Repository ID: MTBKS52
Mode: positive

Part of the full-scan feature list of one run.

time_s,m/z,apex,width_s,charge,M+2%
455,323.082,1.7e1,3,-,-
455,716.416,1.6e1,4,-,-
455,158.007,1.4e1,4,-,-
456,102.015,1.1e1,4,-,-
456,201.005,8.1e0,6,-,-
457,139.992,1.5e1,4,-,-
457,717.424,1.4e1,5,-,-
457,159.967,1.1e1,9,-,-
457,171.996,1.2e1,5,-,-
457,119.087,1.0e1,3,-,-
457,117.936,9.1e0,4,-,-
458,237.150,1.0e1,3,-,-
458,267.118,9.5e0,6,-,-
458,105.070,8.1e0,7,-,-
459,111.983,1.9e1,6,-,-
459,135.118,1.4e1,5,-,-
460,133.106,1.6e1,7,-,-
460,145.933,1.0e1,6,-,-
460,369.019,6.1e0,4,-,-
461,119.085,1.2e1,4,-,-
461,137.136,1.1e1,8,-,-
461,102.089,5.1e0,4,-,-
462,139.987,1.7e1,4,-,-
463,117.954,1.2e1,4,-,-
463,144.988,5.1e0,6,-,-
463,1707.708,2.0e0,4,-,-
464,310.087,6.1e0,5,-,-
464,241.887,1.5e1,6,-,-
465,119.088,9.3e0,5,-,-
465,204.971,4.1e0,4,-,-
465,143.042,3.0e0,3,-,-
465,115.967,2.0e1,13,-,-
465,171.997,1.9e1,6,-,-
465,114.968,1.0e1,10,-,-
465,127.971,8.1e0,4,-,-
465,484.239,2.0e0,4,-,-
466,271.090,2.1e1,5,-,-
466,115.082,4.1e0,3,-,-
466,270.098,3.0e0,4,-,-
466,154.994,2.4e1,10,-,-
